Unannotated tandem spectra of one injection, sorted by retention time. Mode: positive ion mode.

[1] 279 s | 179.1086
# strong
119.0540, 120.0531, 133.1026, 161.9908

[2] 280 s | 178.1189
# weak
91.0546, 140.9955, 173.0628
# medium
98.9842, 112.9907, 119.0499, 140.9711, 164.9854
# strong
178.1228

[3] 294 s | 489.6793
# medium
184.1121, 212.1077, 269.1011, 298.0763, 314.0872, 316.0867, 343.1215, 388.1074
# strong
268.0976, 328.1028, 333.1145, 334.0972, 342.1186, 489.6797

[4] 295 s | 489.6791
# medium
184.1120, 212.1076, 269.1014, 298.0766, 314.0879, 333.1141, 343.1219, 388.1076
# strong
268.0975, 316.0868, 328.1029, 334.0969, 342.1184, 489.6796

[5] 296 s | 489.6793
# medium
184.1126, 212.1075, 269.0999, 298.0769, 314.0884, 343.1229, 388.1062
# strong
268.0974, 316.0865, 328.1029, 333.1149, 334.0971, 342.1187, 489.6799

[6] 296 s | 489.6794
# medium
184.1133, 212.1075, 269.1004, 298.0749, 314.0874, 316.0860, 328.1032, 333.1141, 334.0968, 343.1212, 388.1089
# strong
268.0972, 342.1187, 489.6798

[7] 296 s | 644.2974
# weak
286.1078, 334.0984
# medium
269.1013, 314.0882, 315.1423, 328.1032, 333.1140, 490.6821
# strong
268.0977, 314.1394, 336.1214, 342.1185, 489.6796, 490.1812

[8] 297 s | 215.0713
# medium
90.9458, 115.0553, 131.9265, 142.9598, 153.0230, 186.0553, 188.1097, 196.1149, 206.0525
# strong
131.9756, 184.1122, 204.0598, 212.1105, 215.0679

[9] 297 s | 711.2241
# medium
270.0885, 292.0845, 335.1066, 337.1287, 398.1825, 434.1035
# strong
298.0775, 316.0813, 334.0978, 336.1220, 398.0939, 416.1041, 417.1078, 711.2246

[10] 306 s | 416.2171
# weak
103.1321, 117.0709, 133.0646, 136.0841, 137.0824, 199.1092, 281.1395, 311.7385, 416.2136
# medium
120.0884
# strong
119.0850, 135.0815

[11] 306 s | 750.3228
# weak
209.1107, 235.0930, 241.0639, 336.0345, 453.7575, 490.9909, 537.2728
# medium
129.0520, 334.1102, 438.1982, 750.3162
# strong
336.1222, 337.1238, 437.1925

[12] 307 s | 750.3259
# weak
134.9253, 148.9581, 301.1649, 314.8903, 357.1474, 430.2190, 435.2130, 558.9871, 717.1451, 730.0171
# medium
438.1830
# strong
336.1195, 337.1244, 437.1964

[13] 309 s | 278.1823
# strong
81.0681, 85.0284, 91.0546, 105.0712, 114.9455, 117.0683, 129.0749, 149.1362, 155.0892, 179.0869, 180.0943, 192.0862, 204.0992, 233.1290

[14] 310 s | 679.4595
# weak
314.9726, 351.2122
# medium
217.1382, 326.2346, 331.9337, 380.8675, 419.1843, 459.0562, 497.0142, 567.7435, 603.1310, 640.3457, 657.0473
# strong
679.4646

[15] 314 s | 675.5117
# strong
117.0947, 175.1360, 203.0536, 234.2112, 255.1296, 345.0994, 360.9308, 528.6112, 562.9595, 608.9208, 626.8611, 640.9648, 648.9701, 657.4683

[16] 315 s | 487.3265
# medium
81.0705, 174.9757, 175.1237, 207.0145, 231.8060, 254.9973, 270.8855, 323.2175, 417.2356, 442.2081, 444.9709, 455.6548, 467.5328
# strong
487.3223

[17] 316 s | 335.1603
# strong
115.0757, 155.0876, 171.1356, 227.2004, 281.9023, 287.8759, 291.1093, 306.3183, 309.0929, 316.0063, 325.1658, 333.2537, 335.1645

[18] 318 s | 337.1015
# strong
133.0590, 173.0088, 183.0797, 203.0432, 207.0714, 277.0960, 278.8674, 286.0615, 289.0344, 332.2258, 335.2168, 337.0976

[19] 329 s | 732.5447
# medium
320.0280
# strong
115.0797, 117.0920, 229.0119, 263.2305, 288.9020, 407.2973, 445.9957, 517.8295, 535.1397, 668.8528, 716.5638, 718.5518, 732.5374

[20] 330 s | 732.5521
# medium
219.0254, 639.1497, 675.9908, 689.9852, 715.5429
# strong
117.0919, 275.0909, 291.2265, 336.1290, 480.0303, 532.9551, 570.8719, 633.0446, 732.5439

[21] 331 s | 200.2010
# medium
74.9344, 88.0759, 123.1165, 167.9750, 176.9713, 177.0264, 180.1145, 191.0962
# strong
200.2025

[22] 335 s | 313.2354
# weak
128.9571, 137.0963, 149.0569, 169.0823, 184.1082, 213.1209, 295.2289, 311.0706
# medium
233.9736, 242.8833, 269.0970, 299.2593
# strong
268.0981, 313.2344

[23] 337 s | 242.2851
# weak
85.1002, 123.1163, 196.9101
# medium
99.1170, 108.9227
# strong
242.2876

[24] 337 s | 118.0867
# weak
117.9574
# strong
118.0872

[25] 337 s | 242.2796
# strong
85.1002, 97.0293, 99.1181, 169.0916, 205.0083, 223.2063

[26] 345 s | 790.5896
# medium
385.1777
# strong
117.0922, 118.0944, 169.1544, 175.1346, 292.2360, 297.9692, 349.2555, 416.8820, 445.4624, 523.3780, 624.7988, 685.9712, 790.5930

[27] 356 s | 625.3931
# weak
243.9418, 246.9197, 269.9364, 331.9565, 393.9743, 413.9759, 455.9922, 475.9928, 477.9926, 558.0206, 625.3964
# medium
540.0080
# strong
622.0302, 623.0323

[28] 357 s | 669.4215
# medium
133.0868, 162.0758, 185.1378, 186.0876, 197.0764, 199.1042, 263.2141, 278.2144, 281.8991, 310.8841, 565.9814, 576.8535, 622.0243
# strong
669.4163

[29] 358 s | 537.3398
# weak
127.0379, 246.0378, 429.1896, 446.0138, 465.2521
# medium
139.0162, 243.0062, 287.1412, 335.2076, 518.9702, 523.1061, 535.8208
# strong
537.3384

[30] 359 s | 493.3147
# medium
87.0430, 99.0051, 155.0050, 280.1091, 299.1590, 325.1308, 394.2623, 397.1973, 433.1732, 458.1862, 460.9364, 463.5396, 491.3504
# strong
493.3166

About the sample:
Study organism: Homo sapiens
MS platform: maXis
Study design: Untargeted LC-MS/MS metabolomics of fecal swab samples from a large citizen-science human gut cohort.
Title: AmericanGut3K dataset
